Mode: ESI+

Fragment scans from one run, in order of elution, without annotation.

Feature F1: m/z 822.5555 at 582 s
MZ | Height
117.089 | 100
820.090 | 66
820.585 | 65
814.096 | 45
820.949 | 37
313.705 | 35
642.440 | 34
217.097 | 33
478.992 | 33
525.363 | 33
612.434 | 33
771.530 | 32
819.538 | 32
369.258 | 31
222.130 | 29
795.563 | 29
818.886 | 29
267.180 | 27
495.818 | 26
633.952 | 26
671.107 | 26
741.517 | 26
315.205 | 25
336.996 | 25
509.339 | 25
792.971 | 25
313.083 | 24
365.158 | 24
482.986 | 24
809.581 | 24
358.250 | 23
461.268 | 23
563.374 | 23
625.460 | 23

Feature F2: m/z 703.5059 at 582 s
MZ | Height
703.512 | 100
117.092 | 12
701.490 | 11
700.800 | 9
306.147 | 9
638.933 | 8
115.962 | 8
306.208 | 8
236.145 | 7
538.084 | 7
657.146 | 7
203.046 | 7
701.375 | 7
158.986 | 7
373.052 | 7
587.412 | 7
168.991 | 6
375.992 | 6
640.446 | 6
666.959 | 6
687.135 | 6
199.043 | 6
569.415 | 6
693.018 | 6
368.977 | 6
387.232 | 6
400.311 | 6
451.351 | 6
648.405 | 6
701.329 | 6
330.991 | 5
371.246 | 5
140.982 | 5
366.886 | 5
384.288 | 5
444.194 | 5

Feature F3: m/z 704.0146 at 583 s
MZ | Height
704.019 | 100
702.501 | 16
308.907 | 14
590.607 | 13
299.292 | 12
661.582 | 11
229.910 | 11
700.589 | 11
183.211 | 10
701.471 | 10
99.081 | 9
403.241 | 9
647.460 | 9
233.170 | 9
217.126 | 9
669.464 | 9
683.441 | 9
195.070 | 8
219.002 | 8
265.108 | 8
311.042 | 8
700.529 | 8
189.127 | 7
190.903 | 7
209.152 | 7
239.082 | 7
321.142 | 7
173.079 | 7
207.061 | 7
342.995 | 7
175.146 | 7
553.430 | 7
687.683 | 7
215.168 | 6
619.959 | 6
648.557 | 6

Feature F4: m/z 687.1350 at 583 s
MZ | Height
687.135 | 100
685.432 | 9
683.550 | 6
684.814 | 6
587.716 | 6
628.277 | 6
186.127 | 5
383.257 | 5
523.258 | 5
685.039 | 5
685.377 | 5
403.235 | 5
685.145 | 5
685.564 | 5
684.201 | 4
683.441 | 4
590.737 | 4
217.130 | 4
306.214 | 4
683.009 | 4
228.813 | 4
244.163 | 4
330.884 | 4
330.854 | 4
385.289 | 4
81.025 | 3
156.069 | 3
303.216 | 3
684.478 | 3
115.076 | 3
255.160 | 3
684.553 | 3
685.080 | 3
406.736 | 3
408.258 | 3
685.207 | 3

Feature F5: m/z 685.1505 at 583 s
MZ | Height
87.045 | 100
117.109 | 90
683.453 | 88
357.160 | 75
157.102 | 69
261.126 | 69
551.322 | 69
186.123 | 65
198.042 | 65
351.245 | 65
121.062 | 61
218.117 | 61
231.140 | 59
273.172 | 59
115.074 | 57
181.069 | 55
195.800 | 55
363.912 | 53
85.101 | 51
191.062 | 51
258.254 | 51
275.718 | 51
683.559 | 51
685.156 | 51
173.086 | 49
275.149 | 49
340.297 | 49
447.294 | 49
628.756 | 49
157.007 | 47
347.881 | 47
477.163 | 47

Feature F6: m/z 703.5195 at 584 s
MZ | Height
703.512 | 100
321.711 | 12
441.213 | 11
203.136 | 11
701.206 | 10
700.574 | 10
289.148 | 9
700.865 | 8
582.770 | 8
699.583 | 8
231.160 | 8
526.741 | 8
387.238 | 7
685.649 | 7
117.090 | 7
397.258 | 7
513.042 | 7
688.691 | 7
701.481 | 7
203.055 | 7
391.244 | 7
115.060 | 7
125.094 | 7
211.096 | 7
241.260 | 7
282.126 | 7
661.485 | 7
700.528 | 7
183.205 | 6
198.017 | 6
369.783 | 6
402.169 | 6
588.328 | 6
700.463 | 6
701.567 | 6
282.822 | 6

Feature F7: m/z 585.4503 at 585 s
MZ | Height
585.449 | 100
326.331 | 7
419.246 | 7
173.078 | 7
348.876 | 6
582.361 | 6
248.860 | 6
418.985 | 5
580.615 | 5
577.903 | 5
190.900 | 5
275.122 | 5
481.197 | 5
205.129 | 4
334.181 | 4
537.262 | 4
545.008 | 4
583.242 | 4
82.945 | 4
251.858 | 4
282.276 | 4
208.905 | 4
221.143 | 4
247.105 | 4
265.946 | 4
293.192 | 4
511.234 | 4
539.993 | 4
195.066 | 4
250.856 | 4
583.300 | 4
331.259 | 3
333.199 | 3
401.176 | 3
419.023 | 3
458.006 | 3

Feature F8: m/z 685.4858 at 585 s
MZ | Height
303.344 | 100
628.970 | 56
408.269 | 54
675.340 | 47
101.077 | 46
325.225 | 46
656.430 | 44
683.563 | 41
556.344 | 39
679.821 | 38
247.093 | 37
627.414 | 37
681.794 | 35
438.103 | 34
125.922 | 32
682.445 | 32
683.462 | 32
413.375 | 30
449.252 | 30
515.920 | 30
586.217 | 30
267.161 | 29
350.180 | 29
661.458 | 29
138.060 | 28
269.079 | 28
273.184 | 28
140.049 | 27
329.148 | 27
431.209 | 27
466.736 | 27
564.364 | 27

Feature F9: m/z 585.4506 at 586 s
MZ | Height
585.450 | 100
475.989 | 6
190.902 | 4
530.408 | 3
248.861 | 3
364.174 | 3
503.366 | 3
416.379 | 3
159.115 | 3
565.956 | 2
135.011 | 2
479.413 | 2
99.041 | 2
509.549 | 2
242.084 | 2
457.352 | 2
529.386 | 2
583.504 | 2
249.073 | 2
331.948 | 2
333.082 | 2
389.137 | 2
460.191 | 2
559.009 | 2
329.203 | 2
383.929 | 2
90.977 | 2
229.168 | 2
516.440 | 2
529.321 | 2
181.090 | 2
413.967 | 2
525.042 | 2
563.527 | 2
583.271 | 2
93.067 | 1

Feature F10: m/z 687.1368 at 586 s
MZ | Height
687.135 | 100
685.422 | 10
190.902 | 9
683.148 | 8
173.093 | 7
685.140 | 7
305.874 | 7
563.376 | 6
685.552 | 6
146.113 | 6
524.346 | 6
325.218 | 5
514.352 | 5
330.230 | 5
373.251 | 5
126.066 | 5
380.752 | 5
151.018 | 5
277.144 | 5
351.222 | 4
596.955 | 4
629.888 | 4
638.887 | 4
684.548 | 4
136.909 | 4
215.147 | 4
235.128 | 4
354.956 | 4
683.320 | 4
217.100 | 4
467.315 | 4
470.313 | 4
316.078 | 4
612.911 | 4

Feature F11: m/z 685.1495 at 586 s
MZ | Height
683.490 | 100
99.082 | 79
244.171 | 77
81.066 | 75
316.860 | 67
682.781 | 67
456.262 | 65
652.440 | 61
228.807 | 60
267.176 | 58
351.196 | 58
90.055 | 56
682.375 | 53
682.509 | 53
285.845 | 49
381.321 | 49
681.518 | 49
306.198 | 46
528.087 | 46
335.148 | 44
482.940 | 44
682.419 | 44
387.999 | 42
683.352 | 42
100.084 | 40
259.124 | 40
637.202 | 40
666.444 | 40
119.085 | 39
190.903 | 37

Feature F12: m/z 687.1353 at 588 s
MZ | Height
687.136 | 100
685.434 | 12
244.165 | 9
233.169 | 5
117.089 | 4
685.490 | 4
215.154 | 4
562.009 | 4
185.123 | 4
342.713 | 3
565.381 | 3
648.856 | 3
101.101 | 3
305.195 | 3
563.872 | 3
685.576 | 3
669.927 | 3
346.975 | 3
85.099 | 3
346.911 | 3
137.106 | 2
186.126 | 2
213.161 | 2
248.164 | 2
366.165 | 2
678.209 | 2
184.887 | 2
641.436 | 2

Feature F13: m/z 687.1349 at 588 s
MZ | Height
687.134 | 100
685.436 | 24
117.092 | 7
273.177 | 7
360.250 | 6
634.110 | 6
561.354 | 5
215.018 | 5
619.407 | 5
448.340 | 4
232.072 | 4
679.816 | 4
157.100 | 4
306.211 | 4
421.948 | 4
604.590 | 4
373.991 | 4
520.646 | 4
359.159 | 4
403.261 | 4
684.443 | 4
87.043 | 4
351.727 | 4
407.305 | 4
418.248 | 4
433.398 | 4
286.861 | 3
137.109 | 3
609.276 | 3
291.121 | 3

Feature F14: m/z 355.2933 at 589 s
MZ | Height
197.101 | 100
353.218 | 80
123.039 | 78
215.012 | 78
239.092 | 75
353.259 | 75
353.197 | 67
238.931 | 60
104.077 | 48
181.066 | 48

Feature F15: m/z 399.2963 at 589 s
MZ | Height
115.966 | 100
397.292 | 69
373.962 | 47
367.003 | 41
378.005 | 41
76.933 | 36
377.020 | 35
327.989 | 34
369.000 | 31
207.024 | 30
133.975 | 28
179.121 | 27
203.056 | 27
239.088 | 27
255.054 | 26
357.000 | 26
363.814 | 26
231.059 | 25
372.947 | 25
132.988 | 24
181.001 | 24
191.902 | 24
375.054 | 24
396.024 | 24
165.032 | 23
361.114 | 23
396.453 | 23
190.899 | 22
387.004 | 22
204.927 | 20
231.103 | 20
245.997 | 20
377.956 | 20
326.837 | 19
282.945 | 18
397.020 | 18

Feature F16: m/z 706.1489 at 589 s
MZ | Height
703.518 | 100
704.017 | 99
706.145 | 36
704.539 | 20
703.442 | 12
175.132 | 10
704.476 | 10
511.276 | 9
569.299 | 9
211.148 | 8
704.607 | 8
329.876 | 7
703.593 | 7
703.635 | 7
445.115 | 7
496.819 | 7
704.428 | 7
244.168 | 6
408.034 | 6
704.153 | 6
103.012 | 6
203.050 | 6
206.864 | 6
301.221 | 6
687.127 | 6
217.122 | 6
268.172 | 6
467.775 | 6
272.122 | 6
341.129 | 6

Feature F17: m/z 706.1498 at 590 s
MZ | Height
703.519 | 100
706.143 | 52
704.012 | 48
704.531 | 36
704.483 | 19
306.199 | 11
184.892 | 10
188.050 | 10
228.145 | 10
702.864 | 9
703.354 | 9
475.225 | 9
213.166 | 8
261.231 | 8
227.815 | 8
438.287 | 8
83.059 | 8
368.983 | 8
173.081 | 8
702.453 | 8
281.860 | 7
597.220 | 7
631.407 | 7
690.989 | 7
702.646 | 7
465.360 | 7
577.354 | 7
676.424 | 7
681.015 | 7
704.427 | 7
99.112 | 7
377.124 | 7
439.848 | 7
464.878 | 7
670.277 | 7

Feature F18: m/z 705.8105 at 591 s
MZ | Height
703.518 | 100
704.020 | 86
705.805 | 44
203.050 | 9
305.157 | 8
236.239 | 7
287.210 | 7
383.146 | 7
689.182 | 7
164.114 | 7
503.318 | 7
702.561 | 7
309.850 | 7
81.031 | 6
206.137 | 6
351.226 | 6
373.253 | 6
367.962 | 6
128.152 | 6
426.917 | 6
466.984 | 6
359.212 | 5
535.049 | 5
623.026 | 5
677.087 | 5
332.265 | 5
446.801 | 5
695.195 | 5
701.951 | 5

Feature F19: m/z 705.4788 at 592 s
MZ | Height
703.516 | 100
705.476 | 37
269.258 | 15
659.471 | 12
246.851 | 11
172.074 | 11
364.185 | 11
386.174 | 11
173.081 | 10
467.314 | 10
483.178 | 10
239.955 | 10
453.271 | 10
535.002 | 10
555.389 | 10
525.359 | 9
445.327 | 9
525.855 | 9
562.353 | 9
625.669 | 9
222.900 | 8
255.161 | 8
703.020 | 8
289.086 | 8
296.152 | 8
309.345 | 8
641.914 | 8
695.504 | 8
445.253 | 8
623.018 | 8

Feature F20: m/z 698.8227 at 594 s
MZ | Height
696.473 | 100
696.136 | 95
696.801 | 65
697.141 | 25
486.329 | 20
272.182 | 18
117.089 | 18
248.161 | 16
471.181 | 16
247.831 | 15
447.288 | 15
529.029 | 15
696.629 | 15
135.003 | 15
186.130 | 14
297.189 | 13
332.016 | 13
227.808 | 13
326.226 | 12
695.625 | 12
594.713 | 11
525.353 | 11
101.095 | 11
190.897 | 11
185.116 | 10
203.052 | 9
285.857 | 9
224.171 | 9
171.957 | 9
173.071 | 9
350.716 | 9
358.815 | 9
437.274 | 9
639.957 | 9
679.448 | 9

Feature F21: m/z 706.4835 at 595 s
MZ | Height
706.487 | 100
703.512 | 58
704.013 | 42
704.510 | 33
81.031 | 10
540.085 | 8
687.459 | 8
447.315 | 8
538.451 | 8
561.347 | 8
667.250 | 8
703.561 | 8
581.391 | 7
259.166 | 7
609.406 | 7
125.093 | 6
505.344 | 6
536.928 | 6
553.862 | 6
685.458 | 6
232.082 | 6
641.410 | 6
690.926 | 6
379.282 | 6
574.397 | 6
664.356 | 5
673.476 | 5
701.483 | 5
703.687 | 5
683.242 | 5

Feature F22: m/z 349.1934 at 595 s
MZ | Height
194.977 | 100
347.212 | 100
227.885 | 93
333.206 | 70
347.169 | 70
347.113 | 67
165.053 | 63

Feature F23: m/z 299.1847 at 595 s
MZ | Height
299.182 | 100
283.151 | 12
89.058 | 6
109.070 | 5
147.115 | 5
266.070 | 5
135.002 | 4
240.962 | 4
257.269 | 4
161.020 | 4

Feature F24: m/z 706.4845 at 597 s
MZ | Height
706.483 | 100
703.512 | 17
704.011 | 11
704.502 | 9
303.697 | 5
186.123 | 5
467.307 | 4
466.797 | 4
344.901 | 4
703.714 | 4
215.148 | 3
233.183 | 3
306.200 | 3
430.769 | 3
699.157 | 3
524.854 | 3
436.812 | 3
271.836 | 3
367.214 | 3
670.947 | 3
694.357 | 3
217.113 | 3
685.485 | 3
622.419 | 3
683.861 | 3

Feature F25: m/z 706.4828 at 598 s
MZ | Height
706.481 | 100
703.528 | 29
704.007 | 16
699.971 | 9
704.509 | 9
377.195 | 7
389.255 | 7
408.955 | 7
632.366 | 7
439.195 | 7
703.654 | 7
686.956 | 6
331.206 | 6
380.243 | 5
704.815 | 5
233.171 | 5
495.268 | 5
607.384 | 5
663.148 | 5
686.810 | 5
467.797 | 5
703.374 | 5
704.069 | 5
370.961 | 5
244.154 | 5
363.912 | 5
668.124 | 5
531.347 | 4
702.506 | 4
702.688 | 4
101.096 | 4
327.174 | 4
234.172 | 4

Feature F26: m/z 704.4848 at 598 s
MZ | Height
186.127 | 100
637.190 | 88
448.292 | 71
642.442 | 71
244.169 | 66
701.992 | 66
686.771 | 62
326.218 | 60
360.276 | 60
679.458 | 60
704.479 | 57
643.503 | 53
309.697 | 52
394.801 | 52
702.513 | 52
701.409 | 50
425.321 | 48
701.260 | 48
199.973 | 47
409.276 | 45
612.928 | 45
423.368 | 43
495.271 | 43
554.222 | 43
700.805 | 41

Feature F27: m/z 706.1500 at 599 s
MZ | Height
706.148 | 100
703.509 | 37
704.510 | 15
157.129 | 8
607.386 | 7
703.979 | 7
691.259 | 7
206.145 | 6
583.389 | 6
525.862 | 6
286.862 | 6
251.091 | 5
322.723 | 5
573.119 | 5
632.935 | 5
248.167 | 5
642.164 | 5
351.735 | 5
702.404 | 5
156.095 | 4
247.831 | 4
99.076 | 4
384.145 | 4
128.954 | 4
329.197 | 4
467.813 | 4
370.162 | 4
371.174 | 4
372.037 | 4
401.295 | 4
429.082 | 4
467.305 | 4
543.044 | 4
684.936 | 4
687.132 | 4

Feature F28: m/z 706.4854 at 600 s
MZ | Height
706.481 | 100
203.052 | 15
704.500 | 14
495.270 | 14
663.457 | 12
703.520 | 12
632.740 | 10
607.394 | 9
286.853 | 9
691.535 | 9
439.202 | 9
551.338 | 8
310.210 | 8
341.170 | 8
287.187 | 7
670.953 | 7
702.955 | 7
703.468 | 7
176.997 | 7
383.150 | 7
704.043 | 7
308.836 | 6
467.313 | 6
698.147 | 6
170.109 | 6
186.125 | 6
435.094 | 6
551.298 | 6
539.381 | 6
699.146 | 6
702.818 | 6
263.135 | 6
490.970 | 6
182.115 | 5

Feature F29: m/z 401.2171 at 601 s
MZ | Height
399.311 | 100
377.998 | 28
353.180 | 28
352.658 | 19
354.185 | 16
353.683 | 16
399.251 | 15
354.677 | 14
353.402 | 12
243.939 | 11
380.696 | 11
175.031 | 10
264.030 | 10
361.692 | 10
343.026 | 10
254.062 | 9
335.915 | 9
130.020 | 8
147.122 | 8
393.973 | 8
183.953 | 7
298.117 | 7
281.092 | 7
128.961 | 7
265.921 | 7
373.192 | 7
148.117 | 6
249.935 | 6
321.983 | 6
357.002 | 6
379.700 | 6
118.973 | 6
151.980 | 6
222.019 | 6
247.922 | 6
337.128 | 6

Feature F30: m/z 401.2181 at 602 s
MZ | Height
399.310 | 100
352.678 | 46
389.710 | 20
378.007 | 17
115.965 | 15
353.674 | 13
354.678 | 12
361.194 | 12
229.028 | 10
117.963 | 10
317.952 | 8
148.958 | 8
391.207 | 8
353.183 | 8
348.003 | 7
354.181 | 7
220.973 | 7
247.929 | 7
171.095 | 7
387.007 | 7
287.114 | 6
358.006 | 6
134.992 | 6
327.988 | 6
147.115 | 6
202.082 | 6
355.896 | 6
136.954 | 6
191.139 | 6
237.104 | 6
264.983 | 6
278.079 | 6
369.000 | 6
383.849 | 6
389.936 | 6
152.078 | 5

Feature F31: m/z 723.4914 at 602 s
MZ | Height
685.435 | 100
686.439 | 28
663.454 | 11
495.266 | 11
439.209 | 7
687.442 | 7
551.332 | 6
664.459 | 6
607.394 | 5
552.331 | 3

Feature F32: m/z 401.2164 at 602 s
MZ | Height
399.308 | 100
352.678 | 40
353.189 | 26
378.004 | 22
379.001 | 15
368.002 | 11
369.000 | 8
399.210 | 7
289.943 | 7
353.680 | 7
149.985 | 7
388.004 | 6
326.652 | 6
360.200 | 6
354.668 | 6
137.061 | 5
155.003 | 5
389.704 | 5
83.085 | 5
379.999 | 5
117.957 | 4
191.953 | 4
348.977 | 4
309.951 | 4
338.873 | 4
354.170 | 4
354.196 | 4
153.982 | 4
161.976 | 4
246.976 | 4
330.990 | 4
373.234 | 4
222.123 | 4
265.006 | 4
387.009 | 4
397.956 | 4

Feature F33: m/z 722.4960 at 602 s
MZ | Height
685.435 | 100
686.443 | 25
663.457 | 23
495.267 | 16
607.390 | 11
383.145 | 11
439.208 | 10
664.452 | 10
665.462 | 4
551.330 | 4
496.271 | 3
552.322 | 3

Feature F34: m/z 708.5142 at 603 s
MZ | Height
706.482 | 100
706.150 | 64
706.819 | 61
495.261 | 12
664.459 | 12
551.323 | 10
439.196 | 10
708.521 | 9
383.146 | 6
705.474 | 6
525.375 | 5
706.608 | 5
607.382 | 5
663.451 | 5
706.733 | 5
327.070 | 5
496.281 | 4
609.409 | 4
443.347 | 4
189.018 | 4
285.043 | 4
590.360 | 4
332.194 | 4
628.402 | 3
685.962 | 3
190.906 | 3
251.129 | 3
447.299 | 3
492.660 | 3

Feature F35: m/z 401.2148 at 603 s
MZ | Height
399.308 | 100
352.679 | 30
115.963 | 12
368.005 | 10
135.026 | 7
354.688 | 7
251.066 | 7
265.034 | 7
191.150 | 6
126.966 | 6
399.257 | 6
116.973 | 6
289.928 | 6
356.003 | 6
228.974 | 5
382.712 | 5
339.179 | 5
389.723 | 5
191.919 | 5
192.948 | 5
253.097 | 5
331.976 | 5
398.977 | 5
117.961 | 5
360.191 | 5
395.973 | 5
311.140 | 5
329.245 | 5
148.048 | 4
167.991 | 4
184.889 | 4
278.089 | 4
354.200 | 4
390.208 | 4
399.190 | 4
169.013 | 4

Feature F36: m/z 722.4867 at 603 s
MZ | Height
685.437 | 100
686.437 | 30
663.456 | 20
495.267 | 10
551.333 | 10
607.393 | 8
664.478 | 7
439.204 | 7
496.270 | 7
552.335 | 5
719.838 | 4
722.481 | 4
328.083 | 3
440.208 | 3

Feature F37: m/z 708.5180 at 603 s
MZ | Height
706.151 | 100
706.480 | 93
706.821 | 76
495.276 | 15
663.451 | 13
664.461 | 10
327.077 | 9
439.200 | 7
552.333 | 7
607.400 | 7
117.087 | 7
612.916 | 6
299.018 | 6
75.042 | 6
663.372 | 6
705.467 | 6
706.900 | 5
137.111 | 5
496.252 | 5
708.509 | 5
532.838 | 5
689.520 | 5
705.829 | 4
525.287 | 4
699.035 | 4
373.228 | 4
553.334 | 4
616.547 | 4
284.997 | 4
215.128 | 4
313.195 | 4
458.303 | 4
706.287 | 4
345.245 | 3
392.027 | 3
438.293 | 3

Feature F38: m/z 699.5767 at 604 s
MZ | Height
699.574 | 100
389.258 | 27
248.160 | 21
583.411 | 16
246.167 | 15
244.161 | 14
273.179 | 14
186.125 | 14
380.240 | 13
696.142 | 13
533.030 | 11
696.814 | 11
578.986 | 10
217.120 | 10
354.863 | 10
680.724 | 10
695.974 | 10
253.110 | 9
352.180 | 9
369.167 | 9
467.313 | 9
697.153 | 9
215.148 | 9
344.892 | 9
516.894 | 9
643.469 | 9
380.754 | 8
696.688 | 8
697.928 | 8
671.435 | 8
696.986 | 8
392.130 | 8
445.219 | 8
673.021 | 8
371.245 | 7
503.311 | 7

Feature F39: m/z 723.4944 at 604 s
MZ | Height
685.437 | 100
686.438 | 26
663.456 | 11
495.264 | 7
551.328 | 6
607.392 | 6
383.145 | 3

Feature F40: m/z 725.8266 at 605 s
MZ | Height
685.436 | 100
686.440 | 49
687.435 | 8
663.465 | 7
725.830 | 5
664.453 | 5
439.207 | 3
